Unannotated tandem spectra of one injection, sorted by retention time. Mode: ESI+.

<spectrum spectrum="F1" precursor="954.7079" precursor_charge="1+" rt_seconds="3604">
<x>252.2197 264.2493 282.2772 366.3947 408.4995 600.7021 612.6683 613.6418 614.6832 630.6569 631.4062 792.7128</x>
<int>1 46 1 2 2 7 100 2 16 92 3 11</int>
</spectrum>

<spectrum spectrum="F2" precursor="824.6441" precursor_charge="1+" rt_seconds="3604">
<x>184.0311 184.9846 186.1039 617.6874 639.5842 641.6766 681.6854 682.6586 683.6305 726.8235 765.5674 806.7462</x>
<int>100 15 2 1 3 5 4 10 73 1 17 1</int>
</spectrum>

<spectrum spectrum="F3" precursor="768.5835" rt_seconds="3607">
<x>183.9359 482.2592 502.1156 504.2144 561.6282 578.8800 585.4724 645.5444 670.6372 709.6023 725.6458 732.1360 756.2860</x>
<int>12 4 7 5 3 2 3 5 12 100 8 5 5</int>
</spectrum>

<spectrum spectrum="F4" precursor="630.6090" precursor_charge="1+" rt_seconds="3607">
<x>95.0843 121.0995 252.2650 264.2647 282.2751 612.5982 630.6089</x>
<int>2 1 13 100 22 2 3</int>
</spectrum>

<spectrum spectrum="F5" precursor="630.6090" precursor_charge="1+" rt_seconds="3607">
<x>252.2797 264.2226 265.2853 282.2538 366.3996 408.4152 600.6368 612.6581 613.3209</x>
<int>2 75 1 8 4 4 13 100 5</int>
</spectrum>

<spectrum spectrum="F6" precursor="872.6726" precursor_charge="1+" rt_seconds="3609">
<x>184.0350 431.6550 464.4533 465.7149 490.5055 492.5449 562.4706 563.8490 580.4097 687.7531 688.6537 689.7822 710.8048 731.5723 747.7562 749.7607 812.6945 813.6691 829.9186 830.5769 853.9607 854.8772</x>
<int>70 18 43 44 44 39 17 30 18 24 20 40 16 55 17 83 100 82 29 20 17 44</int>
</spectrum>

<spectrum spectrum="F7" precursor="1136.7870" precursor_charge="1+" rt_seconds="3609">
<x>390.1675 492.4446 498.3995 577.8589 631.5883 650.7867 661.7108 776.5480 781.7186 782.6799 812.9119 852.6339 855.2129 881.4353 935.8981 974.7789 992.3051 1055.3954 1076.6022 1118.7939 1119.9967 1121.5436</x>
<int>14 18 95 23 42 100 20 14 16 21 22 17 41 16 22 100 28 22 28 51 29 22</int>
</spectrum>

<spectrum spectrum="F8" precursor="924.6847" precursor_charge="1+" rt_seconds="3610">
<x>264.2523 442.9928 518.7235 520.6190 784.7572 789.3735 821.7129 838.5903 877.5278</x>
<int>26 30 38 26 34 100 17 32 19</int>
</spectrum>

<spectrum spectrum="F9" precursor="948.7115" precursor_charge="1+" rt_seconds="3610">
<x>216.1228 223.0724 364.2562 366.1292 385.1454 392.4435 462.6971 588.2385 605.6858 606.6079 620.2852 623.6118 624.7192 639.5498 641.7081 711.4425 768.7876 824.0396 825.8159 888.7180 930.7935 938.5956</x>
<int>3 7 3 3 6 6 3 4 17 7 2 2 11 6 4 3 8 5 8 13 100 2</int>
</spectrum>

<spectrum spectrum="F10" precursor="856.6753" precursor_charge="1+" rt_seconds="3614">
<x>184.1938 335.0529 461.1185 465.4308 487.4092 488.3186 510.6659 516.5874 551.6140 592.5825 621.1891 676.7333 694.6731 705.5261 710.4657 753.4980 769.5328 784.4926 797.6514 798.5299 838.8113 839.6487</x>
<int>51 22 70 22 31 22 45 31 56 41 39 18 25 24 28 64 18 33 100 100 72 18</int>
</spectrum>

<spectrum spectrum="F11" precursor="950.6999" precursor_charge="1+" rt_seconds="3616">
<x>280.7248 388.0013 494.4835 503.1424 517.2458 612.6713 667.3846 694.9490 767.5732 778.4830 784.7107 807.8447 827.7767 853.3405 889.9631 929.4473 941.1503</x>
<int>6 13 12 48 79 33 48 74 56 15 55 12 32 59 14 93 100</int>
</spectrum>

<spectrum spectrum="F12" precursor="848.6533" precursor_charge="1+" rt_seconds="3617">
<x>184.0173 184.8441 311.3197 362.1473 393.7335 493.3071 537.6451 552.3907 582.5215 662.7322 665.7336 707.7015 708.6217 761.6707 763.6013 789.8710 805.6082 830.6367</x>
<int>100 2 1 1 3 3 1 2 2 1 5 23 1 4 1 8 2 1</int>
</spectrum>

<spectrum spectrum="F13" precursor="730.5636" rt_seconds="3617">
<x>95.0843 97.0999 107.0840 109.0998 111.1153 121.0995 123.1152 135.1149 149.1302 184.0706 265.2486 266.2805 294.3116 337.2694 338.2725 339.2845 340.2881 341.2911 353.3001 364.2563 367.3154 392.2867</x>
<int>8 7 3 6 3 7 2 6 3 48 4 5 10 4 5 100 8 5 3 9 50 16</int>
</spectrum>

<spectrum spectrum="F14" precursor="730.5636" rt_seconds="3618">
<x>308.2533 328.3802 364.2272 401.6595 448.2652 513.0765 561.6047 563.7527 607.6266 675.3295 676.1249 682.7286 687.6162 710.4054 711.7427 716.3656 719.4376</x>
<int>11 5 5 5 9 6 11 11 9 100 9 12 7 10 18 9 24</int>
</spectrum>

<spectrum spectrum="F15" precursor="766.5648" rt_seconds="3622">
<x>184.1442 222.2809 227.2092 264.3218 340.3691 444.3777 482.3763 500.2710 526.4451 579.9225 586.6996 588.9585 594.3138 604.8457 642.6546 643.5735 648.6036 666.9552 668.5940 707.6412 723.9188 748.6631</x>
<int>31 5 6 43 7 11 8 8 11 5 44 6 7 20 11 6 8 8 66 100 5 27</int>
</spectrum>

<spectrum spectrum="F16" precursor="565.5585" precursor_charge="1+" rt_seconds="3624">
<x>281.2917 282.2751 299.3019 309.3224 310.3060 327.3324 565.5565</x>
<int>25 97 36 25 100 37 2</int>
</spectrum>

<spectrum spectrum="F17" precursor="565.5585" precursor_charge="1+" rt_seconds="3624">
<x>127.1545 155.1788 197.0602 235.2511 281.2434 282.3175 284.8749 310.3653 327.3016 327.9279 328.7793 356.4377 392.2781 397.1670 477.1642 479.1744 492.7064 509.3059 532.8018 546.7492 547.6542 553.2090</x>
<int>3 3 5 2 100 27 2 16 22 5 5 7 2 2 3 6 2 19 4 4 30 3</int>
</spectrum>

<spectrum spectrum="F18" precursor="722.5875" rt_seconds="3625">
<x>124.9980 184.0705 185.0742 186.0748 722.5864</x>
<int>1 100 25 10 3</int>
</spectrum>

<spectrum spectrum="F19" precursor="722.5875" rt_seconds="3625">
<x>184.1226 186.0609 347.3160 381.1831 403.3560 538.3195 577.5771 578.1948 598.6089 599.5707 600.8879 622.6372 624.7444 679.3671</x>
<int>21 5 16 3 3 2 100 9 11 63 8 6 9 15</int>
</spectrum>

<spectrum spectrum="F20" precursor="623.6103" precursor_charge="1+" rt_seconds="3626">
<x>231.8001 279.0818 300.3081 337.2043 341.3258 367.3031 369.3953 370.1282 377.2652 399.4458 429.1386 437.2748 511.2417 536.5896 565.6743 567.4410 587.7742 593.8103 605.6092 607.3698 608.3088 613.9694</x>
<int>1 1 4 1 3 2 5 1 2 2 3 1 1 2 100 17 3 1 26 6 2 2</int>
</spectrum>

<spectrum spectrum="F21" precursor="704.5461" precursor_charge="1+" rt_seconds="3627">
<x>95.0844 97.1000 109.0998 123.1152 124.9983 184.0706 185.0741 239.2334 257.2439 294.3116 313.2693 339.2846 340.2880 341.2979 364.2561 392.2871</x>
<int>4 2 3 2 1 49 5 2 6 9 100 3 5 6 1 15</int>
</spectrum>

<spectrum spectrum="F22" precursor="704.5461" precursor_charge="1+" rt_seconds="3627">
<x>256.8452 297.2939 392.3903 396.2800 421.4187 504.7039 646.9275 682.7007</x>
<int>17 56 62 41 43 100 33 63</int>
</spectrum>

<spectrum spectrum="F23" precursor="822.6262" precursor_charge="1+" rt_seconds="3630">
<x>184.0023 508.3888 554.4383 681.5638 762.6879 763.6089</x>
<int>100 2 10 14 3 7</int>
</spectrum>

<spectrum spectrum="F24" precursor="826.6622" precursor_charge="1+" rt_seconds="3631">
<x>184.0181 185.0076 185.9876 506.4298 520.5245 619.7830 641.7021 643.6652 646.8863 684.8304 685.6991 703.7733 739.6002 766.6934 767.6277 783.5927 808.8206 818.2577</x>
<int>100 26 9 1 2 2 10 5 1 3 12 2 1 1 36 4 3 1</int>
</spectrum>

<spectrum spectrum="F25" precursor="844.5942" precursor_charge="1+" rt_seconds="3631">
<x>95.0843 97.0636 97.1001 104.1061 107.0833 135.1147 146.9796 149.1297 164.0060 179.0809 184.0704 185.0742 186.0748 187.0782 307.2941 397.1841 456.2115 639.5594 659.5879 661.5432 703.5530 785.5334</x>
<int>3 1 2 2 1 2 44 1 2 2 100 11 11 2 7 5 2 7 14 27 3 39</int>
</spectrum>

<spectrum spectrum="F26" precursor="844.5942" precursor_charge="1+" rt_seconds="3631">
<x>184.0696 456.4487 502.4015 520.7452 639.4423 643.6112 659.6873 721.5337 757.5554 770.4911 778.8979 785.5601 786.4718 801.5844 802.3726</x>
<int>5 1 2 5 3 2 5 14 3 2 1 100 2 2 2</int>
</spectrum>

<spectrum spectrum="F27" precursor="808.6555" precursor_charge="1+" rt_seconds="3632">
<x>95.0844 97.0999 109.0998 121.0997 123.1152 135.1149 146.9798 184.0707 247.2387 252.2651 264.2648 266.2804 282.2751 394.3633 603.5689 616.5940 628.5934 630.6093 646.6039 749.5369</x>
<int>3 1 2 2 1 1 3 12 1 19 100 2 11 1 2 4 13 6 2 3</int>
</spectrum>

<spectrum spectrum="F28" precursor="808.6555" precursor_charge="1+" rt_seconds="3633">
<x>264.2885 382.4194 616.7649 628.6774 629.6776 630.6791 646.6646</x>
<int>3 2 6 100 1 10 42</int>
</spectrum>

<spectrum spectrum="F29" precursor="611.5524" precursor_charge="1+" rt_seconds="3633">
<x>95.0843 97.0999 109.0997 111.1155 113.0583 123.1152 125.1310 131.0684 137.1305 149.0431 149.0786 151.1463 165.1608 221.2229 239.2332 283.2593 285.0040 286.0055 313.2689 355.0644 356.0654 387.3073</x>
<int>100 34 69 17 9 40 8 40 13 6 16 9 6 8 31 7 8 7 13 13 21 6</int>
</spectrum>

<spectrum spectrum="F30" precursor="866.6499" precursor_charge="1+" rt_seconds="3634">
<x>184.1257 185.0618 208.0600 262.0103 262.9218 388.0374 493.0014 510.4107 526.6011 528.4059 539.3628 574.3304 604.5110 681.6350 723.1226 724.2214 744.1222 768.7665 779.7949 807.5012 830.6862 849.0050</x>
<int>100 2 14 6 6 4 5 9 6 12 5 13 15 11 4 4 5 7 2 19 5 10</int>
</spectrum>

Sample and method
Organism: Homo sapiens
Acquired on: LTQ Orbitrap Velos
This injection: extract: MPLEx chloroform/methanol, organic phase (lipids); method: lipidomics LC-MS/MS, positive mode, C18 column, LTQ Orbitrap Velos; strain: Calu-3; time: 24 h; material: cultured lung cells, lipid extract; treatment: mock infection
Project: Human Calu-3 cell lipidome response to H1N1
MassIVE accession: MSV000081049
